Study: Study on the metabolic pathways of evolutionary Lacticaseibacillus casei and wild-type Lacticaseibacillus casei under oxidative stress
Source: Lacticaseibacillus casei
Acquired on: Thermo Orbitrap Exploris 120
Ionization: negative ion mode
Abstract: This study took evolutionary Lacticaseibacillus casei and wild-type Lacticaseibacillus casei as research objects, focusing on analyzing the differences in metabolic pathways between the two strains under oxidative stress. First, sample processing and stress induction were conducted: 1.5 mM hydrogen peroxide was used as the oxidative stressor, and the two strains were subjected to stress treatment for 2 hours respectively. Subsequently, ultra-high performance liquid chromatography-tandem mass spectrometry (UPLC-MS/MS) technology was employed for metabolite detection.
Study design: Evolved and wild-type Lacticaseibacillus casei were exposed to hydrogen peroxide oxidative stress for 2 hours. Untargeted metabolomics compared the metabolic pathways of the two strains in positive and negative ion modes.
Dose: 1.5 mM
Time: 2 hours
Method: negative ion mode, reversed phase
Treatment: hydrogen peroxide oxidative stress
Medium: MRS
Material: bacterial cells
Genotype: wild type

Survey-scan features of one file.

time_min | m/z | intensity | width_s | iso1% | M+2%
7.01 | 94.809 | 5.7e5 | 2 | - | -
7.01 | 533.079 | 4.1e5 | 2 | - | -
7.01 | 89.024 | 2.9e6 | 10 | - | -
7.01 | 423.260 | 2.0e6 | 3 | 24 | -
7.01 | 373.198 | 1.9e6 | 2 | 33 | -
7.01 | 396.224 | 4.7e5 | 3 | - | -
7.01 | 275.151 | 4.1e5 | 2 | - | -
7.02 | 575.435 | 4.7e5 | 1 | - | -
7.03 | 773.176 | 4.2e5 | 18 | - | -
7.05 | 89.024 | 2.7e6 | 3 | - | -
7.06 | 380.161 | 7.8e5 | 5 | 20 | -
7.07 | 100.929 | 6.4e5 | 9 | - | -
7.08 | 132.868 | 8.7e5 | 13 | - | -
7.09 | 116.921 | 1.9e6 | 13 | - | -
7.09 | 473.306 | 1.3e6 | 3 | 34 | 6
7.09 | 102.932 | 2.3e6 | 3 | - | -
7.10 | 100.930 | 5.2e5 | 3 | - | -
7.12 | 222.841 | 5.5e5 | 55 | - | -
7.13 | 89.024 | 2.5e6 | 2 | - | -
7.13 | 102.938 | 5.5e5 | 4 | - | -
7.16 | 183.934 | 5.0e5 | 18 | - | -
7.17 | 380.317 | 9.1e5 | 3 | 25 | -
7.19 | 691.368 | 4.4e5 | 10 | 66 | -
7.19 | 102.957 | 8.5e5 | 17 | - | -
7.19 | 184.916 | 7.6e5 | 31 | - | -
7.20 | 677.352 | 4.5e5 | 10 | 50 | -
7.22 | 384.935 | 4.1e5 | 10 | - | -
7.22 | 89.024 | 2.4e6 | 6 | - | -
7.22 | 102.932 | 2.4e6 | 7 | - | -
7.23 | 128.010 | 6.3e5 | 9 | - | -
7.24 | 284.841 | 1.3e6 | 20 | - | -
7.24 | 748.522 | 5.7e5 | 124 | - | -
7.25 | 339.200 | 5.8e5 | 47 | - | -
7.26 | 303.200 | 1.1e6 | 26 | - | -
7.26 | 885.550 | 4.4e5 | 9 | - | -
7.27 | 89.024 | 2.6e6 | 2 | - | -
7.27 | 100.930 | 5.3e5 | 6 | - | -
7.29 | 747.519 | 1.1e6 | 126 | - | -
7.29 | 89.024 | 2.5e6 | 4 | - | -
7.29 | 266.151 | 8.3e5 | 12 | - | -
